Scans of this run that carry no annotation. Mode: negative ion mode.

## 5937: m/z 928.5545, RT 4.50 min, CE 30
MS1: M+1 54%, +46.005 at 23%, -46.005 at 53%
[279.233, 31]  [281.248, 100]  [295.267, 20]  [340.097, 18]

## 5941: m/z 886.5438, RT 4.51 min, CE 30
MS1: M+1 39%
[118.980, 49]  [281.249, 100]  [576.301, 49]  [812.520, 78]

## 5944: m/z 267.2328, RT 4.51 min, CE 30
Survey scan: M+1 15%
[267.158, 1]  [267.233, 100]  [267.293, 1]  [267.308, 1]

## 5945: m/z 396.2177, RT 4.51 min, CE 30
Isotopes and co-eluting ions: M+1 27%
[237.761, 1]  [282.747, 1]  [396.218, 100]

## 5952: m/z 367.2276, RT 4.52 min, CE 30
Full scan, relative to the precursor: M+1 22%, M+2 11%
[59.081, 6]  [367.228, 100]

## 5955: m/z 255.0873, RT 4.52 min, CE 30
[255.162, 1]  [255.201, 4]  [255.233, 100]  [255.287, 1]  [255.304, 1]

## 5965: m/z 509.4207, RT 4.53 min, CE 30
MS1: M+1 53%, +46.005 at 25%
[59.014, 10]  [61.988, 10]  [85.603, 8]  [164.785, 10]  [265.447, 10]  [509.422, 100]

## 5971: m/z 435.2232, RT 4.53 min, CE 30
[57.035, 54]  [59.014, 100]  [80.064, 48]  [91.094, 33]  [211.198, 35]  [255.233, 98]

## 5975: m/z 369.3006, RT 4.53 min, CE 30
[59.014, 63]  [152.858, 30]  [154.065, 31]  [162.190, 34]  [369.298, 100]

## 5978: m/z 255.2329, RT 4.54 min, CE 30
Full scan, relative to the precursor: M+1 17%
[255.162, 1]  [255.201, 4]  [255.233, 100]  [255.287, 1]  [255.303, 1]

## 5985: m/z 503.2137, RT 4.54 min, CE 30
[59.014, 100]  [84.100, 25]  [143.072, 37]  [185.856, 26]  [190.130, 27]  [503.210, 59]

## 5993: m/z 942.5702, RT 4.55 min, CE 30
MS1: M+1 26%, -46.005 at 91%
[149.263, 27]  [151.853, 22]  [164.634, 25]  [295.266, 100]

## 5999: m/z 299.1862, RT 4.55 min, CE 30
[59.014, 47]  [87.009, 25]  [217.004, 43]  [299.189, 100]

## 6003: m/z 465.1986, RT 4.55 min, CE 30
[54.934, 7]  [59.014, 31]  [78.959, 14]  [140.012, 23]  [196.039, 27]  [259.811, 7]  [267.272, 7]  [293.070, 100]  [294.076, 7]  [405.282, 10]  [446.396, 7]

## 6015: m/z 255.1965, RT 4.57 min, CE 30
[255.161, 1]  [255.200, 4]  [255.233, 100]  [255.287, 1]  [255.303, 1]

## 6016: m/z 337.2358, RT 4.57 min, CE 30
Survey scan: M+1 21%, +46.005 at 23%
[59.014, 10]  [255.200, 9]  [255.233, 100]  [276.230, 7]  [297.083, 7]  [337.235, 13]

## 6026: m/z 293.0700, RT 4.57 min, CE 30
[85.025, 22]  [137.995, 25]  [193.161, 52]  [249.186, 35]  [293.070, 100]

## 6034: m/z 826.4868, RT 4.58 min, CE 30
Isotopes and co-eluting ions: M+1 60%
[281.248, 77]  [295.264, 100]

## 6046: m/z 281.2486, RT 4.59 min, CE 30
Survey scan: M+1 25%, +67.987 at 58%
[281.141, 1]  [281.183, 1]  [281.249, 100]  [281.313, 1]  [281.330, 1]

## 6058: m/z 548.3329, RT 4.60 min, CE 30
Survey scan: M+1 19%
[65.979, 6]  [72.777, 6]  [75.764, 6]  [153.928, 6]  [177.233, 5]  [187.278, 6]  [202.464, 7]  [466.331, 100]

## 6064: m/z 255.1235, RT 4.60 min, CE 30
[255.162, 1]  [255.200, 4]  [255.233, 100]  [255.287, 1]  [255.304, 1]

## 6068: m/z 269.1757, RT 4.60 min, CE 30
[57.034, 77]  [269.173, 100]

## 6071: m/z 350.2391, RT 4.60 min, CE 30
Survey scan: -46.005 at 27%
[59.014, 9]  [267.233, 17]  [268.236, 100]  [350.241, 15]

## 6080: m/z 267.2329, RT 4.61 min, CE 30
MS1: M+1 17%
[267.158, 1]  [267.173, 1]  [267.233, 100]  [267.293, 1]  [267.308, 1]

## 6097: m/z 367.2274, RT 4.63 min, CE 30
[60.886, 50]  [269.958, 51]  [367.227, 100]

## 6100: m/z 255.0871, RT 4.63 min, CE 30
[255.161, 1]  [255.201, 4]  [255.233, 100]  [255.287, 1]  [255.303, 1]

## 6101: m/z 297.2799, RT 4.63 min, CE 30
[84.089, 12]  [297.281, 100]

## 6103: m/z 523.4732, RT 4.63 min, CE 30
[61.989, 26]  [255.234, 39]  [267.233, 50]  [351.745, 17]  [523.476, 100]

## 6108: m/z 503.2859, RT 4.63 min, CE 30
[57.983, 31]  [59.014, 100]  [63.909, 31]  [87.009, 29]  [97.066, 29]  [138.124, 29]  [230.272, 34]  [240.194, 33]

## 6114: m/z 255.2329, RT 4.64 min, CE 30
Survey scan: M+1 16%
[255.162, 1]  [255.201, 4]  [255.233, 100]  [255.287, 1]  [255.304, 1]

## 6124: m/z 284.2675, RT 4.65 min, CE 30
[59.014, 8]  [81.005, 6]  [198.090, 7]  [284.268, 100]

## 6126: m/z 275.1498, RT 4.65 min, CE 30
[59.014, 86]  [87.009, 52]  [108.098, 38]  [260.209, 37]  [275.152, 100]

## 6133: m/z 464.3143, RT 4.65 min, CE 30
[61.988, 56]  [72.026, 35]  [309.823, 30]  [464.311, 100]

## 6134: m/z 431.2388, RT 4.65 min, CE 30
[59.014, 100]  [65.043, 17]  [79.884, 21]  [96.871, 21]  [128.882, 20]  [249.922, 17]  [294.743, 22]

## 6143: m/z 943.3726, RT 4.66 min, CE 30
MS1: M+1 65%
[295.265, 29]  [931.568, 8]  [943.369, 100]

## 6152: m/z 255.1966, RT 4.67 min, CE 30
[255.162, 1]  [255.201, 4]  [255.233, 100]  [255.287, 1]  [255.303, 1]

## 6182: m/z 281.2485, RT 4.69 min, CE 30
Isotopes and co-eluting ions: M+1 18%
[281.141, 1]  [281.183, 1]  [281.249, 100]  [281.312, 1]  [281.330, 1]

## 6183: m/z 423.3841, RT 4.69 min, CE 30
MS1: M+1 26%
[52.399, 2]  [54.199, 2]  [62.073, 2]  [150.330, 2]  [153.570, 2]  [310.446, 2]  [353.610, 2]  [369.461, 2]  [423.385, 100]

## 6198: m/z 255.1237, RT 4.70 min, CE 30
[255.163, 1]  [255.200, 4]  [255.233, 100]  [255.287, 1]  [255.304, 1]

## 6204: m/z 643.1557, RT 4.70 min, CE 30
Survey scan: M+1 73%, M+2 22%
[121.078, 10]  [200.252, 10]  [284.974, 33]  [345.134, 10]  [353.037, 100]  [432.053, 11]  [510.335, 9]

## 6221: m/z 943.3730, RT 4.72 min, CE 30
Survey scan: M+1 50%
[118.031, 23]  [144.550, 25]  [295.265, 100]  [358.955, 26]

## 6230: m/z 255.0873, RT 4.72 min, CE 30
[255.161, 1]  [255.200, 4]  [255.233, 100]

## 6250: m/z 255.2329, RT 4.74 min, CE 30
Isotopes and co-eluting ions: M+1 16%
[255.162, 1]  [255.200, 4]  [255.233, 100]  [255.287, 1]  [255.304, 1]

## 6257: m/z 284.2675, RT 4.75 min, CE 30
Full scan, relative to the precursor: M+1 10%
[59.014, 12]  [77.898, 6]  [225.223, 6]  [284.268, 100]

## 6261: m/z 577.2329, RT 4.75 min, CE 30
[97.066, 19]  [112.999, 17]  [493.138, 65]  [561.199, 100]  [577.230, 32]

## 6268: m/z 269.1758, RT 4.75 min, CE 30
[72.993, 53]  [269.176, 100]

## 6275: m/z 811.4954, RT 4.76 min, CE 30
[140.236, 48]  [198.260, 41]  [281.248, 100]  [331.784, 42]

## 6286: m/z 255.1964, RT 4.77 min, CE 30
[255.163, 1]  [255.201, 4]  [255.233, 100]  [255.287, 1]  [255.304, 1]

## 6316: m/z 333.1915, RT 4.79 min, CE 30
[57.034, 34]  [59.014, 100]  [61.989, 33]  [87.009, 65]  [113.060, 46]

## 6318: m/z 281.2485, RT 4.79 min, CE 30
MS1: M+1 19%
[281.141, 1]  [281.183, 1]  [281.249, 100]  [281.312, 1]  [281.330, 1]

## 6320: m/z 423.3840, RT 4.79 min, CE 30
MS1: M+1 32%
[51.194, 2]  [53.189, 2]  [53.279, 2]  [77.322, 2]  [127.270, 2]  [423.385, 100]

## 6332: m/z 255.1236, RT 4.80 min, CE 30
[255.162, 1]  [255.233, 100]  [255.288, 1]  [255.303, 1]

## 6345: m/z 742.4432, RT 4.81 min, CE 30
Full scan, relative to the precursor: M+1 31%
[291.205, 49]  [399.767, 55]  [524.275, 100]

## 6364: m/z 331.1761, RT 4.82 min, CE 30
[59.014, 100]  [87.009, 13]  [99.045, 6]  [271.119, 18]  [331.176, 13]

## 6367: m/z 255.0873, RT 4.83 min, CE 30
[255.163, 1]  [255.177, 1]  [255.233, 100]  [255.304, 1]

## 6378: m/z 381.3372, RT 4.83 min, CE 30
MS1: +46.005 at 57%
[80.032, 10]  [130.913, 14]  [302.893, 11]  [316.320, 10]  [381.340, 100]

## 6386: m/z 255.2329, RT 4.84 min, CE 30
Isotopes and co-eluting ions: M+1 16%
[255.163, 1]  [255.233, 100]  [255.304, 1]

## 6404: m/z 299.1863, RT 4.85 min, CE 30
[54.075, 20]  [59.014, 78]  [87.009, 61]  [99.045, 25]  [113.061, 21]  [217.003, 31]  [227.088, 20]  [299.189, 100]

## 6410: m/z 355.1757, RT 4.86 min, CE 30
[59.014, 67]  [61.988, 50]  [97.067, 45]  [100.877, 48]  [116.929, 100]  [131.940, 52]  [319.305, 44]

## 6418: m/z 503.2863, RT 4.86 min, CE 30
[59.014, 100]  [61.988, 44]  [97.066, 49]  [99.045, 38]  [122.164, 32]  [155.001, 30]  [176.114, 34]  [199.182, 36]

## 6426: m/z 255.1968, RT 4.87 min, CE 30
[255.163, 1]  [255.233, 100]  [255.304, 1]

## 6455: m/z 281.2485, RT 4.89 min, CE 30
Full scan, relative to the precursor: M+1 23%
[281.168, 1]  [281.249, 100]  [281.312, 1]  [281.330, 1]

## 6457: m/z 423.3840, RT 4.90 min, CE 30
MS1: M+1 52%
[61.988, 6]  [122.053, 3]  [156.831, 3]  [232.901, 4]  [423.385, 100]

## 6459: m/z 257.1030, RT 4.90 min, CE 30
[256.165, 1]  [256.236, 100]  [256.306, 1]  [257.102, 1]  [257.140, 1]  [257.239, 33]

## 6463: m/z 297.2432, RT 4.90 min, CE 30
[297.203, 12]  [297.245, 100]  [297.282, 38]  [298.252, 7]  [452.860, 6]  [866.411, 5]  [1042.629, 5]

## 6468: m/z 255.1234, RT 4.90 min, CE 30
[255.163, 1]  [255.233, 100]  [255.304, 1]

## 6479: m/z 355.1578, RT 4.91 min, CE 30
[59.014, 80]  [87.009, 51]  [116.929, 48]  [309.281, 36]  [317.388, 36]  [355.162, 100]

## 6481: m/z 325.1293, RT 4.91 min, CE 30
[53.204, 85]  [71.420, 100]

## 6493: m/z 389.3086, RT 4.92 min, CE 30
[59.014, 100]  [61.988, 5]  [65.896, 6]  [87.009, 8]  [145.050, 6]  [182.031, 5]  [197.235, 5]  [239.293, 5]  [328.271, 6]

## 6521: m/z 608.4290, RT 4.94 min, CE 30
[108.291, 90]  [452.226, 100]

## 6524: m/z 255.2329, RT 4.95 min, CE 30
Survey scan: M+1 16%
[255.162, 1]  [255.233, 100]  [255.304, 1]

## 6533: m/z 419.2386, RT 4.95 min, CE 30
[59.014, 100]  [113.061, 28]  [141.017, 37]  [255.233, 67]  [281.250, 83]  [337.237, 45]

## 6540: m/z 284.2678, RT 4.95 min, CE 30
[57.035, 5]  [59.014, 7]  [87.009, 5]  [97.066, 5]  [136.956, 5]  [230.850, 5]  [284.264, 100]

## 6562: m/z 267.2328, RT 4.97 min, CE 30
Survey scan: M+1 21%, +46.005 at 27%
[87.010, 4]  [267.232, 100]

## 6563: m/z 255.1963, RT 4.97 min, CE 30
[255.162, 1]  [255.203, 3]  [255.233, 100]  [255.304, 1]

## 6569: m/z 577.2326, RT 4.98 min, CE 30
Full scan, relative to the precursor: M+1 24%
[493.139, 81]  [561.204, 100]  [571.997, 15]  [577.232, 46]

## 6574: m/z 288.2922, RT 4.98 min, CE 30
[59.014, 100]  [185.962, 5]  [203.974, 12]  [227.973, 11]  [228.981, 6]  [288.293, 27]

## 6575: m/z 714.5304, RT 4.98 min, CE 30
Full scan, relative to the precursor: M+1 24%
[79.393, 9]  [116.519, 9]  [230.572, 9]  [281.249, 18]  [401.053, 10]  [714.536, 100]

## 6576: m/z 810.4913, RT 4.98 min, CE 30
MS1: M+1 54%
[281.250, 44]  [283.266, 91]  [329.174, 33]  [810.497, 100]

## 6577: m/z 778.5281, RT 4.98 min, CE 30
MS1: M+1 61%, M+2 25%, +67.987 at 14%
[270.283, 2]  [530.602, 2]  [673.069, 2]  [778.530, 100]

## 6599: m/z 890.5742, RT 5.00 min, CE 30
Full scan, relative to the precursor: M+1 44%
[100.958, 11]  [168.044, 12]  [172.916, 12]  [209.119, 35]  [281.247, 100]  [291.197, 39]  [309.208, 34]  [620.260, 13]  [861.412, 13]

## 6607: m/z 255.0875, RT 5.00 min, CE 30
[255.162, 1]  [255.202, 3]  [255.233, 100]  [255.303, 1]

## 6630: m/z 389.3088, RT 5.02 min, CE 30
[57.034, 9]  [59.014, 100]  [73.170, 5]  [87.009, 12]  [134.712, 5]  [134.746, 5]

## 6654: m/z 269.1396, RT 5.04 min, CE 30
[267.902, 3]  [268.240, 3]  [269.177, 5]  [269.212, 22]  [269.249, 100]

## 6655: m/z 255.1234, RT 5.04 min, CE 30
[255.163, 1]  [255.201, 4]  [255.233, 100]  [255.287, 1]  [255.304, 1]

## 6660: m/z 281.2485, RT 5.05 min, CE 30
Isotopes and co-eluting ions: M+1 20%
[281.168, 1]  [281.249, 100]  [281.311, 1]  [281.330, 1]

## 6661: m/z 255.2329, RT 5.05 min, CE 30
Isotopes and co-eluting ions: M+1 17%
[255.163, 1]  [255.201, 4]  [255.233, 100]  [255.304, 1]

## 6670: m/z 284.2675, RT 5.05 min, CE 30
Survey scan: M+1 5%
[59.014, 10]  [83.803, 6]  [101.763, 6]  [107.684, 6]  [121.029, 6]  [137.584, 6]  [284.267, 100]

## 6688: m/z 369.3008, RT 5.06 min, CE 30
[51.945, 43]  [58.971, 45]  [59.014, 94]  [72.981, 46]  [236.767, 47]  [307.124, 47]  [369.305, 100]

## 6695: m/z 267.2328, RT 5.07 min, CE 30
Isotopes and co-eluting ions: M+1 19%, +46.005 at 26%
[60.530, 4]  [61.697, 4]  [67.657, 4]  [79.713, 4]  [87.009, 5]  [102.155, 5]  [267.233, 100]

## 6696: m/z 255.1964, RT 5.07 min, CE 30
[255.161, 1]  [255.201, 4]  [255.233, 100]  [255.287, 1]  [255.304, 1]

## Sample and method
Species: Caenorhabditis elegans
Acquired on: Thermo Orbitrap ID-X Tribrid
Material: whole worms (day 1 adults)
Method: negative mode lipidomics, C18
Medium: NGM plates with OP50, 51 mM NaCl
Time: day 1 adult
Genotype: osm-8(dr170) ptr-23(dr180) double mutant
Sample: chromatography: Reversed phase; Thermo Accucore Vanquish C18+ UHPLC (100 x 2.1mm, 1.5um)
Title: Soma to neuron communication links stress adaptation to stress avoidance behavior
